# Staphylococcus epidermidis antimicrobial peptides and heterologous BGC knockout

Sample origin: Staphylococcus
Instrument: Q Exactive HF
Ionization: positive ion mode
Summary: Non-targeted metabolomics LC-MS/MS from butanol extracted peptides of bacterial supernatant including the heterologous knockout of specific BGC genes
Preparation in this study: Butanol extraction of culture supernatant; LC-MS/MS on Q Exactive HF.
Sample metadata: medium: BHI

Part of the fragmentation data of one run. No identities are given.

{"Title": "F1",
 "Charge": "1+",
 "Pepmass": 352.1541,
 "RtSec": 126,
 "peakList": [[347.1486, 24], [329.1382, 58], [319.1541, 37], [311.1274, 6], [301.1435, 54], [283.1331, 20], [121.0650, 6], [120.9810, 4], [102.9707, 14], [84.9602, 100]]}

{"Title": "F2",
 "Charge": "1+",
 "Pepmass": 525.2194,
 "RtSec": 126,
 "peakList": [[482.2144, 4], [318.0637, 3], [317.0614, 100], [299.0511, 27], [287.0689, 5], [269.0583, 17], [261.0358, 5], [251.0469, 3], [217.1005, 8], [194.9853, 4]]}

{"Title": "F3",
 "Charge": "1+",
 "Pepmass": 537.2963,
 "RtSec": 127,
 "peakList": [[352.1536, 3], [347.1488, 45], [329.1383, 100], [319.1541, 41], [311.1275, 9], [301.1433, 67], [283.1328, 21], [217.1966, 3], [102.9707, 10], [84.9602, 83]]}

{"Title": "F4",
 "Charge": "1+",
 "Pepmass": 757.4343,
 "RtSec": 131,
 "peakList": [[757.4282, 5], [549.2769, 100], [531.2616, 15], [503.2688, 7], [341.1182, 26], [303.3495, 7], [303.3075, 5], [181.1700, 8], [154.1587, 14], [86.0968, 10]]}

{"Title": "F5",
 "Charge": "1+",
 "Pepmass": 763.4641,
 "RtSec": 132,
 "peakList": [[347.1485, 50], [329.1382, 100], [319.1540, 29], [311.1291, 10], [303.3339, 5], [301.1433, 37], [283.1319, 12], [217.0994, 14], [102.9708, 5], [84.9602, 38]]}

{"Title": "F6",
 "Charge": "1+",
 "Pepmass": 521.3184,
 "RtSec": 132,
 "peakList": [[521.3223, 10], [511.3352, 27], [331.1713, 100], [313.1606, 68], [303.1765, 18], [295.1491, 12], [285.1659, 50], [267.1550, 27], [257.0985, 11], [239.0877, 19]]}

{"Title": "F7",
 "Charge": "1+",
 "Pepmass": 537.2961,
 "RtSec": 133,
 "peakList": [[509.2998, 3], [352.1542, 5], [347.1489, 44], [329.1382, 100], [319.1540, 43], [311.1280, 9], [301.1435, 67], [283.1329, 22], [102.9707, 9], [84.9602, 82]]}

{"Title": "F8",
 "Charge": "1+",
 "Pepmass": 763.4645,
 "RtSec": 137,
 "peakList": [[347.1487, 48], [329.1827, 4], [329.1383, 100], [319.1533, 27], [311.1297, 7], [303.3351, 7], [301.1435, 42], [283.1320, 13], [102.9708, 4], [84.9603, 36]]}

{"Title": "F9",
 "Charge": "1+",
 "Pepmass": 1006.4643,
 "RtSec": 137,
 "peakList": [[1006.4639, 100], [978.4713, 7], [962.4377, 13], [934.4379, 6], [594.2701, 3], [466.2121, 4], [448.4090, 2], [354.7728, 3], [303.3347, 5], [217.0956, 16]]}

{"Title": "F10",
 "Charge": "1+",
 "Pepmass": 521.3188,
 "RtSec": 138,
 "peakList": [[521.3208, 12], [511.3343, 28], [331.1715, 100], [313.1607, 63], [303.1758, 20], [295.1515, 8], [285.1660, 52], [267.1554, 33], [239.0887, 14], [86.0968, 8]]}

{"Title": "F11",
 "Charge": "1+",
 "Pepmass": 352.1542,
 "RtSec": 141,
 "peakList": [[347.1489, 25], [329.1383, 58], [319.1541, 34], [311.1271, 6], [301.1435, 57], [283.1328, 17], [121.0653, 5], [120.9811, 3], [102.9707, 13], [84.9603, 100]]}

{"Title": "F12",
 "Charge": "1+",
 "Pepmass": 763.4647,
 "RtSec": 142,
 "peakList": [[509.2974, 4], [352.1541, 4], [347.1491, 44], [329.1384, 100], [319.1541, 24], [311.1271, 7], [301.1433, 37], [283.1334, 12], [102.9706, 4], [84.9602, 35]]}

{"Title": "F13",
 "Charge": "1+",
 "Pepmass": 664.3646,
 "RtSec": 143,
 "peakList": [[664.3704, 100], [608.3002, 6], [505.2763, 10], [494.2575, 9], [434.2378, 25], [381.1715, 3], [335.1682, 11], [324.1886, 3], [264.1317, 3], [70.0659, 3]]}

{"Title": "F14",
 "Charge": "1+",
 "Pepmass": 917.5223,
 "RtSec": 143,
 "peakList": [[917.5222, 100], [775.4474, 7], [719.3839, 5], [692.4124, 5], [647.3923, 11], [622.3362, 4], [577.3085, 3], [534.3063, 18], [494.2773, 3], [101.9443, 4]]}

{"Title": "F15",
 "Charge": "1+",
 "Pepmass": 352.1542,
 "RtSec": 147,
 "peakList": [[347.1489, 26], [329.1382, 63], [319.1540, 35], [311.1281, 6], [301.1433, 55], [283.1326, 18], [121.0652, 4], [120.9811, 3], [102.9706, 15], [84.9602, 100]]}

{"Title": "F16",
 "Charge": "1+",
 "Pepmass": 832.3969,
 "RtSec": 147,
 "peakList": [[832.3967, 100], [814.3785, 6], [804.3887, 13], [774.3856, 7], [537.2431, 5], [465.9908, 5], [303.3360, 6], [247.1328, 4], [218.1780, 8], [218.1515, 15]]}

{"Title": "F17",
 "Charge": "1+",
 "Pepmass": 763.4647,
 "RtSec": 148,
 "peakList": [[509.3008, 3], [347.1490, 45], [329.1384, 100], [319.1541, 25], [311.1270, 8], [301.1437, 37], [283.1326, 12], [217.2687, 9], [102.9706, 4], [84.9602, 33]]}

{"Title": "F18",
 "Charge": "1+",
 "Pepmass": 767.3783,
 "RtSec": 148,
 "peakList": [[541.2085, 8], [523.2001, 19], [335.0625, 7], [318.0617, 8], [317.0582, 100], [315.0451, 14], [219.0985, 10], [219.0748, 16], [86.0970, 11], [70.0658, 13]]}

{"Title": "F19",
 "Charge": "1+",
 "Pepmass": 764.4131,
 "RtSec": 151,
 "peakList": [[556.2556, 58], [538.2448, 100], [483.1906, 7], [465.1800, 11], [333.1107, 9], [329.1384, 12], [297.0890, 10], [258.0295, 7], [242.0347, 10], [241.0272, 7]]}

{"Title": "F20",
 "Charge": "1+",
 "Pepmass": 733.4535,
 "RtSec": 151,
 "peakList": [[548.3163, 2], [543.3088, 3], [525.2980, 39], [507.2849, 8], [340.1548, 3], [335.1490, 37], [317.1383, 100], [299.1278, 7], [281.1172, 4], [56.9655, 8]]}

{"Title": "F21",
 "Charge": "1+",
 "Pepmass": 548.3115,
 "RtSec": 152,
 "peakList": [[525.2978, 28], [507.2827, 5], [342.1187, 5], [340.1558, 4], [335.1486, 39], [317.1384, 100], [299.1281, 8], [217.0875, 6], [217.0610, 5], [56.9655, 8]]}

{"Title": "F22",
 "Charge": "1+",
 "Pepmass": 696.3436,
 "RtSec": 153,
 "peakList": [[696.3436, 100], [651.3224, 10], [444.2265, 3], [416.2268, 91], [374.1798, 30], [303.3328, 4], [275.1124, 4], [171.0766, 4], [86.0967, 3], [70.0658, 3]]}

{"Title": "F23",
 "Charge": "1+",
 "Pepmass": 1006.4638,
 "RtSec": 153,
 "peakList": [[1006.4633, 100], [978.4596, 8], [962.4330, 10], [422.4366, 6], [303.3382, 10], [217.1803, 38], [144.8362, 5]]}

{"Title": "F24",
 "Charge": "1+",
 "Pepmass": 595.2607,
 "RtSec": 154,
 "peakList": [[567.2657, 23], [387.1030, 3], [369.0924, 3], [359.1081, 100], [353.1191, 2], [317.1164, 3], [298.0920, 10], [280.0803, 2], [218.7950, 3], [86.0968, 3]]}

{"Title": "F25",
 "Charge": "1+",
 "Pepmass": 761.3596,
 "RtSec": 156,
 "peakList": [[761.3654, 100], [733.3638, 16], [662.8945, 3], [466.2109, 5], [319.1395, 4], [303.3472, 3], [303.3138, 5], [216.9089, 12], [216.8833, 6], [70.0657, 4]]}

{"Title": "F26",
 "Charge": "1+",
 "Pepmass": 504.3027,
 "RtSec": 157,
 "peakList": [[261.1801, 21], [244.1287, 10], [187.1074, 13], [174.1486, 24], [159.1126, 37], [145.0612, 5], [117.0661, 5], [72.0814, 100], [60.0451, 10], [55.0550, 6]]}

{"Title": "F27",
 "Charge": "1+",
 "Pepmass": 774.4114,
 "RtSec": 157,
 "peakList": [[774.4104, 100], [756.3978, 7], [746.4147, 8], [552.2104, 6], [448.2541, 7], [303.3135, 7], [219.0760, 27], [176.0022, 7], [92.0391, 7], [70.0656, 14]]}

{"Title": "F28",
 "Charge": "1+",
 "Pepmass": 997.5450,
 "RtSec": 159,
 "peakList": [[997.5441, 100], [969.5365, 11], [903.4466, 5], [663.1591, 5], [588.3424, 4], [460.2466, 5], [196.8373, 4], [171.0758, 5], [89.8682, 4], [74.9441, 5]]}

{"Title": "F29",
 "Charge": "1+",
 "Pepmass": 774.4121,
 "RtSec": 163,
 "peakList": [[774.4119, 100], [746.4129, 11], [670.5563, 6], [633.3351, 6], [528.0018, 6], [448.2520, 6], [296.2020, 5], [74.0970, 10], [70.0656, 11]]}

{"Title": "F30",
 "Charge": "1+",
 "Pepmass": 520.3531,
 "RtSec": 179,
 "peakList": [[520.3533, 16], [355.2741, 100], [301.2276, 15], [299.2111, 3], [235.2168, 30], [220.1333, 5], [179.1534, 3], [137.1072, 3], [121.0651, 24], [89.0599, 3]]}

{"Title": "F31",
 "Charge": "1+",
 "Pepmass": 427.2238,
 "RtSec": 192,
 "peakList": [[427.2232, 100], [353.1519, 7], [297.1599, 12], [219.0805, 10], [219.0558, 11], [166.1231, 7], [121.0648, 16], [120.0815, 6], [105.0706, 6], [86.0969, 10]]}

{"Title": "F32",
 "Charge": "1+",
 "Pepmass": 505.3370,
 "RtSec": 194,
 "peakList": [[505.3353, 100], [340.2835, 6], [253.0982, 6], [126.0912, 9], [58.0491, 6]]}

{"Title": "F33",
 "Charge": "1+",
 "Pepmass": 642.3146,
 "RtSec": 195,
 "peakList": [[642.3144, 100], [637.8725, 5], [624.3013, 20], [475.7424, 6], [354.1458, 8], [226.1172, 6], [143.1433, 6], [86.0970, 6]]}

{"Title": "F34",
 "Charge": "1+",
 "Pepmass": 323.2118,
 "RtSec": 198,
 "peakList": [[323.2101, 100], [279.1845, 4], [267.1707, 5], [251.1543, 29], [249.1598, 17], [218.1727, 4], [203.1547, 4], [189.1377, 3], [121.0643, 3], [105.0701, 5]]}

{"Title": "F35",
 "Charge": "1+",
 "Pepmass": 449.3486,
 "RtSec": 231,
 "peakList": [[449.3438, 2], [376.2593, 100], [358.2480, 1], [302.1861, 8], [293.1857, 5], [292.2022, 4], [209.1288, 3], [121.0651, 2], [74.0970, 91], [57.0706, 12]]}

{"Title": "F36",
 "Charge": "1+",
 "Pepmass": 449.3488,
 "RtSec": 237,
 "peakList": [[449.3478, 2], [376.2592, 100], [376.2170, 2], [302.1862, 8], [293.1855, 5], [292.2019, 3], [275.1747, 1], [209.1283, 3], [74.0970, 95], [57.0706, 12]]}

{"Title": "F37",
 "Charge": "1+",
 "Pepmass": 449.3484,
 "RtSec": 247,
 "peakList": [[449.3490, 2], [376.2592, 100], [358.2504, 1], [302.1862, 8], [293.1858, 5], [292.2018, 4], [275.1759, 1], [209.1284, 3], [74.0970, 98], [57.0706, 12]]}

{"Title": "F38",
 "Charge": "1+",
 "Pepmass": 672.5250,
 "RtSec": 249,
 "peakList": [[303.3239, 6], [176.9514, 5], [117.0908, 9], [74.0970, 100], [59.0498, 23], [57.0705, 10]]}

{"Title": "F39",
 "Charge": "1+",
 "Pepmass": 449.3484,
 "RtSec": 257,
 "peakList": [[449.3490, 2], [376.2592, 100], [358.2480, 1], [302.1863, 8], [293.1861, 5], [292.2017, 3], [275.1755, 1], [209.1284, 3], [74.0970, 99], [57.0706, 12]]}

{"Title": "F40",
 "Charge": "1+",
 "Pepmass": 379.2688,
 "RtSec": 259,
 "peakList": [[379.2694, 100], [305.1951, 11], [304.1928, 4], [303.3308, 4], [297.0908, 6], [219.0791, 9], [121.0653, 7], [105.0703, 8], [58.0739, 8], [57.0706, 12]]}

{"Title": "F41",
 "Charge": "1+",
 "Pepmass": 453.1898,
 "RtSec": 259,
 "peakList": [[453.1875, 100], [380.2715, 14], [303.3491, 11], [303.3108, 13], [256.7103, 7], [174.8592, 6], [170.1464, 7], [121.0649, 11], [105.0705, 20], [74.0970, 8]]}

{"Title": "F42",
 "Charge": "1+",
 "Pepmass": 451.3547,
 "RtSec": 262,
 "peakList": [[451.3588, 3], [378.2653, 100], [377.2626, 34], [304.1913, 5], [303.1899, 4], [295.1913, 3], [75.1003, 28], [74.0970, 93], [58.0739, 3], [57.0706, 12]]}

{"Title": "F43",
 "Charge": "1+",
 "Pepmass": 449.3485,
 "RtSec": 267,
 "peakList": [[376.2592, 100], [302.1863, 7], [293.1864, 4], [292.2018, 3], [275.1750, 2], [209.1288, 3], [94.0615, 1], [74.0970, 94], [57.0706, 10]]}

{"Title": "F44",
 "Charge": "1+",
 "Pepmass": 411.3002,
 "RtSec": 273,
 "peakList": [[411.2982, 100], [370.4328, 5], [350.8558, 6], [342.2555, 6], [327.0778, 10], [263.2503, 7], [219.0841, 17], [196.9292, 5], [121.0651, 14], [105.0703, 16]]}

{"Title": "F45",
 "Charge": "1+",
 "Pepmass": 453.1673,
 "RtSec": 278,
 "peakList": [[453.1677, 100], [226.2533, 4], [121.0651, 15], [105.0701, 15], [60.0925, 4]]}

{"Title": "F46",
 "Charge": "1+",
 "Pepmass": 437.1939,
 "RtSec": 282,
 "peakList": [[437.1926, 100], [426.0418, 2], [414.1237, 5], [303.3176, 3], [303.1201, 3], [174.7944, 3], [125.9228, 2], [121.0649, 4], [105.0703, 6], [56.0126, 2]]}

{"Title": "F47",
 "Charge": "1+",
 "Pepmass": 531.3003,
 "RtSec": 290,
 "peakList": [[531.2966, 100], [425.2228, 8], [383.2469, 20], [381.2320, 13], [353.2007, 10], [303.3116, 6], [169.0707, 7], [121.0652, 13], [105.0701, 22], [77.8961, 6]]}

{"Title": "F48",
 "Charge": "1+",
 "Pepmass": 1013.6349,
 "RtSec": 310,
 "peakList": [[837.8844, 2], [445.2233, 86], [333.0978, 62], [315.0876, 10], [303.3167, 4], [235.1300, 5], [220.9727, 100], [202.9621, 94], [153.1251, 2], [74.0971, 58]]}

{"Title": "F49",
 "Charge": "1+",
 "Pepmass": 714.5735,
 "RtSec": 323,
 "peakList": [[659.0923, 6], [303.3306, 9], [189.8034, 5], [96.1267, 5], [87.0618, 5], [77.0120, 6], [74.0970, 100], [57.0705, 16]]}

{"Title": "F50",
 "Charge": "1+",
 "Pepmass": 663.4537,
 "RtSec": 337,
 "peakList": [[607.3907, 8], [551.3286, 36], [495.2660, 100], [439.2031, 62], [383.1407, 53], [327.0779, 40], [251.0470, 4], [219.0642, 4], [57.0706, 23], [55.0283, 4]]}

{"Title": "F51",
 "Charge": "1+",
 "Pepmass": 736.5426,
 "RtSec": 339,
 "peakList": [[663.4501, 1], [607.3913, 4], [551.3290, 6], [495.2660, 10], [439.2030, 6], [383.1403, 5], [327.0779, 2], [216.9523, 1], [74.0970, 100], [57.0706, 12]]}

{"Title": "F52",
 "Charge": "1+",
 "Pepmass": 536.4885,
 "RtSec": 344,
 "peakList": [[519.5472, 2], [303.3495, 2], [303.3169, 3], [284.2932, 3], [264.7381, 2], [216.9028, 12], [94.1128, 2], [74.0970, 100], [66.0310, 2], [57.0706, 11]]}

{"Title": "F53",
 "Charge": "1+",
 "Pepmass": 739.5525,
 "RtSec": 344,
 "peakList": [[595.3681, 4], [497.2726, 5], [390.1114, 4], [303.3188, 5], [219.0646, 13], [147.1087, 4], [75.1005, 19], [74.0970, 100], [59.0500, 4], [57.0706, 13]]}

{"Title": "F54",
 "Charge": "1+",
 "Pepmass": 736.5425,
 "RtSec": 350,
 "peakList": [[607.3859, 3], [551.3278, 6], [495.2664, 12], [439.2033, 7], [383.1404, 5], [327.0797, 2], [303.3329, 2], [74.0970, 100], [57.0706, 13]]}

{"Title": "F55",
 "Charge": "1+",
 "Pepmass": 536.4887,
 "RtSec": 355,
 "peakList": [[303.3154, 14], [254.8117, 5], [193.1644, 5], [193.1432, 5], [74.0970, 100], [57.0707, 9]]}

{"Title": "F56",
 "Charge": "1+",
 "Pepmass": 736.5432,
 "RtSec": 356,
 "peakList": [[607.3947, 4], [551.3295, 4], [495.2673, 10], [439.2023, 5], [383.1412, 4], [327.0784, 2], [74.0970, 100], [57.0706, 12]]}

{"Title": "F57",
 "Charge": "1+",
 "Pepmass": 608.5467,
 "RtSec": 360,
 "peakList": [[496.2699, 11], [440.2077, 5], [439.2078, 4], [384.1412, 3], [303.3258, 8], [257.1409, 3], [87.8847, 3], [74.0970, 100], [71.0863, 3], [57.0706, 13]]}

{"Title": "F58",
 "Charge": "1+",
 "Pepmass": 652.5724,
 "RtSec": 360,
 "peakList": [[627.9759, 2], [303.3129, 2], [240.9259, 2], [217.1972, 11], [184.9567, 2], [171.1928, 2], [85.1017, 2], [74.0970, 100], [71.0860, 2], [57.0705, 11]]}

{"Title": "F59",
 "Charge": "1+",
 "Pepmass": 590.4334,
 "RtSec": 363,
 "peakList": [[363.1718, 12], [307.1085, 10], [303.3203, 14], [251.0442, 8], [222.2566, 5], [88.8947, 4], [74.0970, 100], [57.0706, 7]]}

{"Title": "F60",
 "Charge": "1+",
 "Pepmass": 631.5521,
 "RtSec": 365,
 "peakList": [[558.4628, 100], [540.4553, 8], [303.3241, 4], [292.2017, 35], [218.1288, 6], [209.1285, 13], [208.1443, 4], [74.0970, 67], [62.0497, 4], [57.0705, 12]]}

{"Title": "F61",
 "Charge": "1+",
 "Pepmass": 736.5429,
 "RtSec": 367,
 "peakList": [[607.3876, 4], [551.3323, 7], [495.2647, 10], [439.2032, 7], [383.1400, 6], [327.0775, 3], [303.3475, 2], [303.3145, 2], [74.0970, 100], [57.0705, 16]]}

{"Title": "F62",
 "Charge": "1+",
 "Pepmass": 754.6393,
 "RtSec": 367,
 "peakList": [[670.4719, 4], [487.5902, 4], [448.0500, 3], [349.0174, 4], [303.3164, 4], [292.1398, 4], [219.0559, 15], [74.0970, 100], [57.0706, 13]]}

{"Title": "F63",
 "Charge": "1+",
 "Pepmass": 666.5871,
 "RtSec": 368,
 "peakList": [[649.4525, 5], [454.9339, 4], [434.6928, 4], [218.0925, 14], [218.0678, 7], [74.0971, 100], [57.0707, 13]]}

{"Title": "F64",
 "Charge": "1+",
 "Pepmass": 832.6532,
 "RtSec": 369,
 "peakList": [[489.3525, 6], [462.6868, 7], [336.8979, 6], [303.3271, 11], [74.0971, 100], [59.0498, 12]]}

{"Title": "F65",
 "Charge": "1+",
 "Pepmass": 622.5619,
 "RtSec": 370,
 "peakList": [[594.9371, 5], [303.3236, 16], [99.9969, 5], [74.0970, 100], [57.0706, 14]]}

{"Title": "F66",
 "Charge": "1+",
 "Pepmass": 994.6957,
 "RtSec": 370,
 "peakList": [[335.0773, 5], [303.3187, 7], [219.0658, 16], [219.0413, 14], [124.9798, 6], [117.0924, 5], [74.0970, 100]]}

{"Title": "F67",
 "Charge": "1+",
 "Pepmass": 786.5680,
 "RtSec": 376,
 "peakList": [[219.0619, 15], [74.0970, 100], [72.0432, 5], [57.0704, 16]]}

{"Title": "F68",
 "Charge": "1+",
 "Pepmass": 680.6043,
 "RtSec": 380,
 "peakList": [[373.0459, 5], [303.3227, 5], [261.0006, 5], [219.0455, 18], [74.0971, 100], [57.0709, 11]]}

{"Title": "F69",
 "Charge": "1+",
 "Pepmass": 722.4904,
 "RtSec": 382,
 "peakList": [[303.3193, 9], [239.0777, 4], [229.2371, 5], [216.9474, 31], [140.1490, 4], [83.0686, 4], [74.0970, 100], [57.0707, 11]]}

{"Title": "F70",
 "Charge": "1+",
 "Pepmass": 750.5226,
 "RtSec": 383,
 "peakList": [[709.3751, 11], [693.3489, 4], [677.4312, 4], [621.3681, 7], [565.3075, 4], [491.2335, 4], [303.3378, 5], [74.0971, 100], [59.0499, 8], [57.0706, 12]]}

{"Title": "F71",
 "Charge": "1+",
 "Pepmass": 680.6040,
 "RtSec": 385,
 "peakList": [[346.0390, 7], [303.3340, 25], [135.0580, 6], [74.0971, 100], [57.0706, 11]]}

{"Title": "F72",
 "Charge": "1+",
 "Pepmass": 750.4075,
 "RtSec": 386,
 "peakList": [[750.4020, 8], [709.3807, 100], [693.3503, 28], [471.1535, 5], [419.1129, 5], [331.1452, 5], [303.3271, 12], [74.0971, 28], [59.0499, 16], [57.0706, 10]]}

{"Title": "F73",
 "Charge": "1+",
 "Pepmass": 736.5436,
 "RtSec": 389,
 "peakList": [[607.3945, 4], [551.3278, 6], [495.2646, 10], [439.2024, 6], [383.1403, 4], [327.0786, 2], [303.3217, 1], [217.2617, 2], [74.0970, 100], [57.0706, 11]]}

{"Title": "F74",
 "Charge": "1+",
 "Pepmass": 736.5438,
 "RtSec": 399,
 "peakList": [[607.3857, 4], [593.4454, 2], [551.3278, 5], [495.2660, 13], [439.2038, 8], [383.1419, 5], [327.0775, 2], [303.3429, 4], [74.0970, 100], [57.0706, 13]]}

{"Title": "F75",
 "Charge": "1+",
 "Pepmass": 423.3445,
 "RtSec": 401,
 "peakList": [[423.3449, 100], [371.8587, 6], [303.3298, 11], [224.8602, 6], [216.9194, 39], [170.9258, 5], [71.9540, 5]]}

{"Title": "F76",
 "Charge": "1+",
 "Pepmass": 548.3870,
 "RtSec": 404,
 "peakList": [[498.9161, 6], [400.7473, 7], [303.3233, 15], [227.2113, 7], [217.1730, 21], [217.1416, 7], [211.1888, 11], [210.1853, 24], [74.0970, 100], [57.0706, 13]]}

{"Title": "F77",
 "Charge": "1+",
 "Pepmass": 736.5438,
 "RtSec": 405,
 "peakList": [[607.3886, 3], [551.3291, 8], [495.2662, 10], [439.2032, 9], [383.1401, 5], [219.0439, 2], [219.0217, 2], [74.0970, 100], [59.0498, 3], [57.0706, 13]]}

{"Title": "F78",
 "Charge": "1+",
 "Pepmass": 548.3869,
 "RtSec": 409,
 "peakList": [[429.1407, 6], [303.3275, 20], [137.1111, 5], [100.9551, 5], [77.8742, 5], [74.0971, 100], [57.0706, 10]]}

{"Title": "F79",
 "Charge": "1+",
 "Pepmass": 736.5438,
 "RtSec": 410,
 "peakList": [[607.3895, 4], [551.3265, 5], [495.2646, 12], [439.2038, 7], [383.1385, 5], [327.0791, 2], [303.3260, 4], [74.0970, 100], [59.0497, 3], [57.0706, 12]]}

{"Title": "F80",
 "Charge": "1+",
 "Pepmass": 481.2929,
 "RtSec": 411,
 "peakList": [[481.2909, 100], [355.2246, 55], [303.3422, 10], [243.0594, 7], [204.0847, 6], [55.9991, 5], [52.0435, 6]]}

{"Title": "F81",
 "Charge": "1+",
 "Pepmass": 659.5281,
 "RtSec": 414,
 "peakList": [[586.4385, 19], [530.3760, 46], [474.3132, 100], [418.2506, 44], [362.1884, 29], [306.1275, 14], [303.3311, 5], [217.0107, 14], [74.0971, 45], [57.0705, 11]]}

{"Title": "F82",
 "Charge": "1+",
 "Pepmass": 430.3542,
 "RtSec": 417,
 "peakList": [[430.3554, 40], [311.2955, 20], [303.3363, 8], [219.0446, 18], [165.0923, 9], [136.0618, 100], [82.1114, 5]]}

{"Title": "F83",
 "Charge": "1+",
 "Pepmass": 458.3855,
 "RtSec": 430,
 "peakList": [[458.3896, 48], [219.0405, 23], [153.3106, 5], [139.2511, 6], [136.0617, 100], [129.5990, 6], [124.3338, 6], [98.5505, 7], [70.8479, 5], [53.0968, 6]]}

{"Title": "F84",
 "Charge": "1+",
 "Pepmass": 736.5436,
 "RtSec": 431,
 "peakList": [[607.3887, 3], [551.3267, 6], [495.2679, 12], [439.2027, 9], [383.1385, 6], [327.0778, 4], [303.3304, 5], [74.0970, 100], [59.0498, 3], [57.0706, 16]]}

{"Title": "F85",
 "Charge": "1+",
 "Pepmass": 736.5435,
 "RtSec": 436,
 "peakList": [[607.3967, 4], [551.3289, 5], [495.2648, 11], [439.2022, 8], [383.1395, 4], [327.0775, 3], [303.3216, 4], [74.0971, 100], [59.0498, 4], [57.0706, 16]]}

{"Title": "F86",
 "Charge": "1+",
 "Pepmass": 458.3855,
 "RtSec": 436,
 "peakList": [[458.3872, 39], [404.7853, 6], [401.2961, 5], [253.9268, 6], [219.0520, 17], [136.0618, 100], [84.0234, 6]]}

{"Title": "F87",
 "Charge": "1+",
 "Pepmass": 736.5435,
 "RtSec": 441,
 "peakList": [[551.3278, 6], [495.2667, 12], [439.2041, 9], [383.1389, 6], [303.3201, 3], [219.0573, 3], [219.0368, 4], [74.0970, 100], [59.0498, 3], [57.0707, 11]]}

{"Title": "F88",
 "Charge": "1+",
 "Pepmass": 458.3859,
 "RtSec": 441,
 "peakList": [[458.3893, 50], [303.3419, 8], [216.9148, 39], [136.0618, 100], [66.0281, 4]]}

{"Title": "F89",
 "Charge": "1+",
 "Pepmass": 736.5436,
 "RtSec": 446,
 "peakList": [[607.3902, 4], [551.3299, 5], [495.2639, 12], [439.2036, 7], [383.1391, 4], [327.0753, 4], [303.3202, 3], [219.0432, 4], [74.0970, 100], [57.0706, 14]]}

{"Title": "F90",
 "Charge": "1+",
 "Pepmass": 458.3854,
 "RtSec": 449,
 "peakList": [[458.3903, 38], [344.0261, 5], [303.3258, 7], [264.7534, 6], [246.0969, 5], [219.0466, 17], [166.9660, 4], [136.0619, 100], [52.9634, 4], [52.9601, 4]]}

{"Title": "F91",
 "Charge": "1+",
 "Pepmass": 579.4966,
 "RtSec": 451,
 "peakList": [[579.5007, 100], [476.2968, 7], [217.0652, 7], [217.0319, 28], [216.9997, 7], [165.1303, 5], [123.1171, 8], [108.0843, 5], [69.0522, 6]]}

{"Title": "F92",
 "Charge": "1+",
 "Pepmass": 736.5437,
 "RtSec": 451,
 "peakList": [[551.3289, 6], [495.2631, 11], [439.2011, 8], [383.1397, 4], [303.3324, 4], [217.9234, 4], [217.9014, 7], [168.0479, 3], [74.0970, 100], [57.0706, 15]]}

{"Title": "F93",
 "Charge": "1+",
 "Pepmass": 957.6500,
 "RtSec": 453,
 "peakList": [[957.6459, 100], [715.4206, 15], [645.3455, 35], [405.1376, 15], [363.3006, 5], [303.3281, 5], [219.0441, 20], [158.9639, 8], [152.8551, 5], [85.0289, 10]]}

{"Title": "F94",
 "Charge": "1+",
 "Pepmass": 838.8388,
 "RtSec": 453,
 "peakList": [[430.9141, 4], [362.9264, 17], [303.3358, 2], [294.9396, 5], [226.9515, 100], [158.9641, 59], [90.9772, 56]]}

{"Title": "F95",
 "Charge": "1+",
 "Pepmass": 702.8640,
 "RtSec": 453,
 "peakList": [[362.9259, 5], [303.3377, 2], [294.9373, 3], [226.9514, 100], [158.9641, 69], [90.9771, 80]]}

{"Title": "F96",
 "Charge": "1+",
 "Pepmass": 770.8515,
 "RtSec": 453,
 "peakList": [[430.9133, 2], [362.9260, 8], [294.9394, 4], [226.9514, 100], [219.0416, 2], [158.9641, 60], [90.9771, 66]]}

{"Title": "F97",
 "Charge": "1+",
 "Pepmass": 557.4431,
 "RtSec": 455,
 "peakList": [[557.4426, 100], [235.1191, 75], [227.0333, 6], [219.0425, 22], [110.0713, 12], [90.0728, 6], [71.0865, 7], [70.0659, 7], [57.0707, 6]]}

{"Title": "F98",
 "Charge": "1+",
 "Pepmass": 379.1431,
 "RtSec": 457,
 "peakList": [[356.1259, 23], [338.1158, 100], [315.1020, 13], [297.0892, 100], [259.0365, 32], [241.0273, 55], [218.8758, 20], [202.9751, 18], [158.0258, 13], [156.9696, 46]]}
